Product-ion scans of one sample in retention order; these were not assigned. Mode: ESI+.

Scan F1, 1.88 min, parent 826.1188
strong (>30%): 622.0291 188.0711
medium (5-30%): 623.0334 205.0978
weak (<5%): 146.0597 540.0100 189.0740 624.0418 203.0557 159.0891

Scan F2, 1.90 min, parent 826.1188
strong (>30%): 622.0302 188.0706
medium (5-30%): 623.0317 205.0962
weak (<5%): 189.0764 146.0601 540.0035 624.0329 206.0992 477.9862

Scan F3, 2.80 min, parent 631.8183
strong (>30%): 230.1138
medium (5-30%): 261.1235 233.1284 337.2242 376.1868 399.2026 365.2186 231.1169 371.1612 116.0713

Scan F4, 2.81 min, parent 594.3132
strong (>30%): 245.1141 455.2655
medium (5-30%): 583.3275 342.1792 86.0961 246.1142 584.3298 317.1420 456.2652 343.1860

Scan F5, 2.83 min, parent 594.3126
strong (>30%): 245.1140
medium (5-30%): 583.3225 455.2679 584.3247 342.1807 246.1165 86.0963 343.1830 307.1668 317.1461

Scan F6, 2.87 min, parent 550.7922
strong (>30%): 230.1136
medium (5-30%): 337.2238 365.2182 136.0755 235.1437 213.0873 217.1340 183.1499 252.1345 155.0813

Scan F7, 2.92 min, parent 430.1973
strong (>30%): 380.6656 430.1996 381.1663
medium (5-30%): 310.1612 330.1394 316.1419 86.0969 310.6628 84.0427 270.1314

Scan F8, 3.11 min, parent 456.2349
strong (>30%): 136.0749 235.1431
medium (5-30%): 137.0801 245.1308 405.2090 217.1327 236.1448 383.2292 439.2010 393.1923

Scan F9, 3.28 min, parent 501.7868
strong (>30%): 229.1565 185.1684 213.1589 136.0744 399.2065 86.0965
medium (5-30%): 155.0807 217.1357 383.2351 245.1250

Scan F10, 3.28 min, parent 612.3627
strong (>30%): 344.1832 583.3297 245.1103 199.1076 171.1464 120.0805 455.2682 189.0849
medium (5-30%): 584.3234 427.2768

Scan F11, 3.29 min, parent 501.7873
strong (>30%): 229.1529 185.1663 136.0745 213.1623 86.0956 245.1245 286.1752 155.0817 217.1317
medium (5-30%): 233.1278

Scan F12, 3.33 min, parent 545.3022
strong (>30%): 201.1233 229.1554 383.2287 300.1924 173.1310 217.1347
medium (5-30%): 155.0807 245.1270 233.1294 183.1460

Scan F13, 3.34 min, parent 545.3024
strong (>30%): 383.2300 173.1287 229.1531 300.1926 201.1245 86.0977 155.0799
medium (5-30%): 530.2867 286.1816 485.7224

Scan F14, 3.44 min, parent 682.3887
strong (>30%): 360.1895 263.1377 361.1967 197.1257 453.2500
medium (5-30%): 86.0989 169.1390 514.1979 638.3309 228.1363

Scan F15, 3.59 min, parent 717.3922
strong (>30%): 245.1122 409.2085 508.2824 200.1389 583.3203
medium (5-30%): 215.1335 342.1873 584.3247 169.0961 101.0724

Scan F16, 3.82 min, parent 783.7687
strong (>30%): 344.1826 583.3256 227.1053
medium (5-30%): 455.2673 120.0790 584.3555 171.1491 638.3510 110.0702 326.1749

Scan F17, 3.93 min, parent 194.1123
strong (>30%): 135.0441 107.0484
medium (5-30%): 194.1154 136.0483
weak (<5%): 133.0641 89.0428 168.9774 83.9231 154.0692 152.1065

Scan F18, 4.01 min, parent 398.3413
strong (>30%): 398.3413
medium (5-30%): 336.9874 163.0352 273.9103 252.8772 248.8778 274.9352 173.0962 199.0745 224.9381

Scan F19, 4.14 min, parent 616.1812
strong (>30%): 540.0109 393.9700
medium (5-30%): 557.1579 475.9871 616.1780 415.9666 558.0118 311.9493 351.9526 429.8380

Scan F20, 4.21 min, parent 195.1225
strong (>30%): 135.0437 107.0492 136.0480
medium (5-30%): 79.0537 85.0268 120.9982 136.9363 165.8984 86.0588 150.9359

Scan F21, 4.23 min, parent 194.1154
strong (>30%): 135.0434 107.0487
medium (5-30%): 133.0635 119.0510 194.1149 140.0820 136.0473 99.0575 186.9303 116.9972

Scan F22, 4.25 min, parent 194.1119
strong (>30%): 135.0436 107.0507
medium (5-30%): 136.0477 148.1101 98.0601 148.9040 134.9383 113.9842
weak (<5%): 178.0849 108.0527

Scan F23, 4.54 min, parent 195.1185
strong (>30%): 135.0438
medium (5-30%): 107.0499 108.0536 136.0459 169.1315 161.9658 118.9287 181.1034 125.0707 137.0588

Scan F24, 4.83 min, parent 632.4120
strong (>30%): 355.2629
medium (5-30%): 356.2659 465.2536 373.2727 431.2767 447.2412 466.2564
weak (<5%): 483.2622 448.2436 337.2507

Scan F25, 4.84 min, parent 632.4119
strong (>30%): 355.2638
medium (5-30%): 465.2536 356.2682 373.2756 447.2438 431.2768 337.2528 374.2780
weak (<5%): 466.2606 448.2470

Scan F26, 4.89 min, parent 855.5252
strong (>30%): 855.5260 465.2554 453.2575 431.2781 447.2456
medium (5-30%): 448.2453 355.2673 466.2559 432.2803 483.2657

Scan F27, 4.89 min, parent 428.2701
strong (>30%): 355.2634
medium (5-30%): 356.2683 373.2725 245.1539 337.2524
weak (<5%): 213.1635 411.2212 227.1795 393.2063 147.1168

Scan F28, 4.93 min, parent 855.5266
strong (>30%): 855.5310 465.2530
medium (5-30%): 447.2452 483.2669 453.2590 466.2514 448.2424 431.2729 432.2774 454.2754

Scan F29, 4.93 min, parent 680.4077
strong (>30%): 355.2638 356.2644
medium (5-30%): 373.2729 465.2516 437.2765 447.2410 419.2623 632.4147 448.2556 357.2614

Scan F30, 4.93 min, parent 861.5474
strong (>30%): 453.2612
medium (5-30%): 431.2752 454.2625 861.5381 432.2748 355.2624 452.2401 857.5595 825.3651 472.2691

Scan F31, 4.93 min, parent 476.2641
strong (>30%): 355.2639 465.2508 447.2424 432.2819
medium (5-30%): 466.2549 356.2697 245.1598 357.2744 431.2705 448.2403

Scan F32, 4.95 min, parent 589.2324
strong (>30%): 453.2566
medium (5-30%): 431.2790 521.2466 454.2599 465.2615 519.2234 523.8300 448.2410 543.2548 139.9628

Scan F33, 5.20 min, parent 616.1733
strong (>30%): 540.0005 616.1764 331.9635 413.9727 128.9522 557.1635 304.9059 557.8864 243.1140 84.0441

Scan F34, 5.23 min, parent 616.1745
strong (>30%): 616.1816 557.1617 558.1678 539.9854
medium (5-30%): 90.9769 206.9723 320.9539 574.1730 243.9615 391.9887

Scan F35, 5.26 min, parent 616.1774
strong (>30%): 616.1750 557.1627 558.1716 540.0093
medium (5-30%): 475.9933 614.1765 345.8954 477.9838 291.9395 574.1719

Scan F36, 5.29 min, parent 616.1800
strong (>30%): 616.1750 557.1652 540.0118 558.1735
medium (5-30%): 506.6507 250.9114 614.1743 304.8680 238.9402 321.9120

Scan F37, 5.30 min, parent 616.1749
strong (>30%): 616.1716 557.1644
medium (5-30%): 558.0319 477.9881 467.0814 308.9113 352.9427 170.9688 415.9632 290.0055

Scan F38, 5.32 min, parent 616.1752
strong (>30%): 616.1769 557.1620 540.0092
medium (5-30%): 558.1636 455.9882 614.1780 413.9969 328.8793 498.1469 558.0192

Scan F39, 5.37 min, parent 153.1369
strong (>30%): 153.1391
medium (5-30%): 84.9573 127.9697 129.1036 85.0553 137.1059 96.9867 90.8976 82.0635 95.0610

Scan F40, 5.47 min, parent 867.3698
strong (>30%): 453.1681 454.1703
medium (5-30%): 455.1706 438.1928
weak (<5%): 457.8793 264.9231 672.0357 136.0725 352.1915 454.2313

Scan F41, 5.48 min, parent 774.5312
strong (>30%): 437.1940
medium (5-30%): 438.1940 226.9498 90.9739 514.8177 255.8825 456.7823 157.0811 638.8062 366.8728

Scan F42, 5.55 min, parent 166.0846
strong (>30%): 84.9607
medium (5-30%): 120.0825 102.9689 103.0529 124.0858 77.0380 102.0487 164.1046 122.0645 152.9856

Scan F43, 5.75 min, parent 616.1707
strong (>30%): 616.1747
medium (5-30%): 572.1652 557.1537 331.9586 559.1682 477.9888 373.9702 415.9786 466.3719 291.0836

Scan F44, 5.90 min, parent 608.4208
strong (>30%): 357.2784 358.2809
medium (5-30%): 449.2595 467.2669 431.2476 450.2681 412.2722 339.2672 432.2540 359.2827

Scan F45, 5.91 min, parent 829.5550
strong (>30%): 437.2643 437.1927 438.2672
medium (5-30%): 829.5579 438.1971 415.2815
weak (<5%): 416.2890 633.9078 627.8908 758.5328

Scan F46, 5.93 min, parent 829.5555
strong (>30%): 437.2625
medium (5-30%): 438.2663 437.1960 415.2824 829.5518
weak (<5%): 438.2019 757.5217 439.2793 416.2804 825.5478

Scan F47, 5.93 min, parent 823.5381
strong (>30%): 823.5352 437.2663 431.2508 449.2569 467.2674
medium (5-30%): 415.2833 628.3958 432.2528 627.8907 437.1911

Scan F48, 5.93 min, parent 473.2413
strong (>30%): 415.2812 431.2466
medium (5-30%): 449.2602 467.2655 433.2853 437.4093 397.2702 80.9460 413.2405 434.2797

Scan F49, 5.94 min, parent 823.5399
strong (>30%): 823.5446 437.2617
medium (5-30%): 431.2555 627.3939 437.1917 415.2827 627.8930 432.2567 467.2650
weak (<5%): 450.2604

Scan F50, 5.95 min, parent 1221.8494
strong (>30%): 829.5562 437.2635 830.5597
medium (5-30%): 438.2689 824.5394 831.5645 825.5474
weak (<5%): 823.5428 827.5388 832.5674

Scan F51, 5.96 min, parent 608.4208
strong (>30%): 357.2787 358.2831
medium (5-30%): 449.2578 431.2459 467.2655 403.2701 339.2663 432.2481 450.2600
weak (<5%): 359.2841

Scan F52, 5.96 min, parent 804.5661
strong (>30%): 415.2817
medium (5-30%): 416.2851 433.2919
weak (<5%): 434.2965 357.2780 608.4188 608.9210 417.2891 609.4210

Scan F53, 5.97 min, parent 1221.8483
strong (>30%): 829.5571 437.2640 830.5609
medium (5-30%): 438.2687 831.5620 824.5461 825.5467
weak (<5%): 826.5495 823.5455 827.5463

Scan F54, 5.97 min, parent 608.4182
strong (>30%): 357.2788
medium (5-30%): 449.2573 358.2815 431.2491 450.2592
weak (<5%): 432.2485 467.2656 412.7787 468.2671 403.2651

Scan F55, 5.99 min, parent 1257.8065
strong (>30%): 473.2415 475.2357
medium (5-30%): 474.2434 865.5282 476.2433 829.5751
weak (<5%): 437.2607 919.5160 867.5292 583.2990

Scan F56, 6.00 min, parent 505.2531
strong (>30%): 437.2618
medium (5-30%): 438.2739 437.1972 431.2340 449.2538 90.9787 145.0066 358.3010 455.2390 175.1476

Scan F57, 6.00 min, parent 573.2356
strong (>30%): 437.2661
medium (5-30%): 415.2790 505.2438 438.2578 455.2783 573.2360 376.2057 431.2557 409.9679 506.2409

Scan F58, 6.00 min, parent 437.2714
strong (>30%): 437.2702
medium (5-30%): 358.2844 357.2761 435.2704 168.0369 221.1504 95.0849 403.8177 399.2165 227.2096

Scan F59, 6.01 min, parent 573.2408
strong (>30%): 437.2645 438.2693
medium (5-30%): 505.2436 506.2618 357.2824 456.2844 570.2654 119.0842 191.1017 140.0658

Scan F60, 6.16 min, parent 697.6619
strong (>30%): 360.3216 361.3244
medium (5-30%): 226.9558 335.9272 128.9521 312.8474 185.0755 90.9765 126.9441 504.8108

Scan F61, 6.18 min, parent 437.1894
strong (>30%): 437.1952
medium (5-30%): 128.9536 140.0465 151.0904 212.9442 221.0956 305.2076 366.8743 397.2744 158.9660

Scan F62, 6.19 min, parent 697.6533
strong (>30%): 360.3249 226.9536
medium (5-30%): 361.3269 200.9512 128.9570 221.0873 90.9750 359.1949 283.9232 140.0656

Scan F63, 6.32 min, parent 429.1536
strong (>30%): 90.9763
medium (5-30%): 311.2939 106.0527 158.9620 216.1266 226.9589 185.1516 122.0823 241.9430 325.9833

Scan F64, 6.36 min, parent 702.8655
strong (>30%): 226.9510
medium (5-30%): 158.9638 365.1349 485.2523 362.9226 355.0609 647.0306 366.1901 370.9940 91.0524

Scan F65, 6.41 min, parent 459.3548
strong (>30%): 459.3573
medium (5-30%): 283.2734 439.0125 211.0900 192.0970 401.2833 104.9924 413.1399 184.8882 375.2993

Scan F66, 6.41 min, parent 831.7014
strong (>30%): 184.0727
medium (5-30%): 352.9150 226.9559 186.0749 404.9073 556.8870 826.7557 490.8572 528.8062 158.0013

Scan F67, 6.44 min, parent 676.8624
strong (>30%): 200.9509 336.9292
medium (5-30%): 360.8390 184.0796 404.9111 264.9250 387.2124 338.3406 338.9299 309.1369

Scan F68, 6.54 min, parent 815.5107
strong (>30%): 184.0734
medium (5-30%): 200.9539 815.5102 226.9515 185.0776 336.9258 404.9105 124.9994 158.9616 660.5722

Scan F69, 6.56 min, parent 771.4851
strong (>30%): 437.1916 226.9513 771.4879
medium (5-30%): 430.9284 200.9524 438.2001 208.0453 634.6365 90.9791 502.3598

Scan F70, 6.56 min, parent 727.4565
strong (>30%): 727.4580
medium (5-30%): 388.8451 477.2055 472.9017 493.7745 99.0433 377.2466 582.8530 158.9424 450.8131

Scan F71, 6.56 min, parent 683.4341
strong (>30%): 683.4349
medium (5-30%): 226.9518 594.1699 628.1494 657.1797 680.4588 355.0684 211.0933 350.2383 680.2913

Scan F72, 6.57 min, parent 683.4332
strong (>30%): 683.4307
medium (5-30%): 158.9637 275.0494 658.1781 552.3380 356.0737 355.2478 614.4785 278.0136 315.1775

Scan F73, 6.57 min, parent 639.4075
strong (>30%): 639.4059
medium (5-30%): 301.1422 200.9513 226.9505 302.1445 90.9785 234.9081 228.9707 388.9745 499.5308

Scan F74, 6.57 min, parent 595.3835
strong (>30%): 595.3822
medium (5-30%): 252.8798 184.8879 90.9749 370.3340 265.2164 312.3306 409.1067 201.9602 420.0375

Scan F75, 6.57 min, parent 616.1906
strong (>30%): 557.1653
medium (5-30%): 558.1681 346.7875 90.9754 184.8889 268.1281 270.0107 140.0703 275.1961 364.8737

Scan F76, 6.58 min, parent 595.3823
strong (>30%): 595.3813 252.8737
medium (5-30%): 184.8908 200.9535 320.8732 346.7886 254.9491 496.1240 326.8990 282.8603

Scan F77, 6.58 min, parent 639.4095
strong (>30%): 639.4102
medium (5-30%): 226.8803 301.1386 302.1476 519.2808 637.1079 636.5547 311.2958 600.3367 295.8656

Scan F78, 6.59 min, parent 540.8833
strong (>30%): 200.9535 311.2957
medium (5-30%): 256.2656 310.9268 226.8796 184.8887 284.2935 430.8403 88.0771 198.0776

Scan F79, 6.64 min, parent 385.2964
strong (>30%): 179.0378 184.8880 163.0776 185.0050 225.0434 207.0300 251.1175 168.0646 109.0975 217.0969

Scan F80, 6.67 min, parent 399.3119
strong (>30%): 359.2905 284.2699 311.2853 83.0599 184.8918 224.8866 396.2094 343.2211 263.8671 226.1794

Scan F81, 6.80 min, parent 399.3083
strong (>30%): 399.3088
medium (5-30%): 184.8873 397.2373 137.1306 265.2849 79.0526 184.0697
weak (<5%): 303.1226 103.0405 310.1504

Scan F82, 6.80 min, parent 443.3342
strong (>30%): 443.3351
weak (<5%): 139.1130 81.0707 123.1192 90.9721 185.8937 97.1030 167.0568 186.8786 441.3149

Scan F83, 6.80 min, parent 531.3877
strong (>30%): 531.3871 283.2613
medium (5-30%): 158.9614 90.9757 528.4937 284.2700 195.0018 81.0687 233.1127 226.9492

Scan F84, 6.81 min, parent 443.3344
strong (>30%): 443.3326
medium (5-30%): 186.8890 288.1576 403.2549 225.8736 136.9619 237.0780 340.6952 440.1867 197.9604

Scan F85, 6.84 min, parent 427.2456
strong (>30%): 158.9659 90.9773
medium (5-30%): 226.9563 427.2505 315.1133 167.1085 133.1010 184.8858 311.2945 86.0979

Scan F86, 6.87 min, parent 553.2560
strong (>30%): 553.2571
medium (5-30%): 550.6297 419.1783 551.3515 285.1051 551.6357 374.9070 140.0697 155.0803 249.1575

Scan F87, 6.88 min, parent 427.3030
strong (>30%): 90.9768 427.3044 158.9653
medium (5-30%): 226.9480 357.1463 111.0475 184.8914 166.0909 409.2772 237.1094

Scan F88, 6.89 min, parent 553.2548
strong (>30%): 553.2555
medium (5-30%): 550.6271 419.1844
weak (<5%): 551.6284 80.9498 285.1070 268.3048 422.1954 128.9539 437.2559

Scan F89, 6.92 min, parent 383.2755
strong (>30%): 383.2754
medium (5-30%): 135.1124 268.2685 159.1150 267.1630 83.0611 116.0533 195.0987 235.1325 347.2740

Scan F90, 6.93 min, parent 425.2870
strong (>30%): 357.1475 425.2920 218.9175 315.1346 121.0300
medium (5-30%): 377.2474 300.8164 378.2419 422.2071 358.1436

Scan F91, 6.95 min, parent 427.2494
strong (>30%): 90.9757 158.9633
medium (5-30%): 357.1496 151.0228 226.9458 315.1244 425.2717 294.9355 311.3040 425.2093

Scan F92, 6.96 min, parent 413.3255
strong (>30%): 413.3264
medium (5-30%): 119.0833 80.9507 343.2183 135.0817 367.2787 211.0342 296.1801 411.1885 88.0711

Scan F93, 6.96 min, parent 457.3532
strong (>30%): 184.8859 391.2090
medium (5-30%): 250.8798 288.1609 252.9688 413.0201 223.9960 318.0251 106.9641 170.1024

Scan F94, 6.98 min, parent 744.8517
strong (>30%): 200.9529 336.9280
medium (5-30%): 404.9117 158.9650 268.9405 226.9488 252.8772 264.9260 90.9746 201.9569

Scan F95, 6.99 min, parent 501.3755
strong (>30%): 158.9640 501.3754 90.9769 226.9513
medium (5-30%): 184.8870 252.8794 240.2311 185.8863 241.2391 437.1937

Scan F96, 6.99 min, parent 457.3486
strong (>30%): 457.3499
medium (5-30%): 184.8874 252.8755 185.8907
weak (<5%): 315.1550 176.8524 202.8947 234.9197 93.0732 227.2097

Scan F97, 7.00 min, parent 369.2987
strong (>30%): 369.2971
medium (5-30%): 184.8862 156.1344 162.9055 234.1213 109.0245 168.0261 324.3254 163.0018 301.1889

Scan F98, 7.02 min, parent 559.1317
strong (>30%): 559.1288
medium (5-30%): 158.9622 311.2948 216.9231 283.2607 90.9769 128.9523 357.1494 80.9477 359.2234

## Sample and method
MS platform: maXis
Preparation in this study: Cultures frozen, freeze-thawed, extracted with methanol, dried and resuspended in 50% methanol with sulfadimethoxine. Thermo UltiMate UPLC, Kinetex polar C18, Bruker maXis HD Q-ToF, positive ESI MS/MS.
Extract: methanol
Run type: medium control
Time: 72 h anaerobic incubation
Strain: Bacteroides dorei CL02T12C06
Method: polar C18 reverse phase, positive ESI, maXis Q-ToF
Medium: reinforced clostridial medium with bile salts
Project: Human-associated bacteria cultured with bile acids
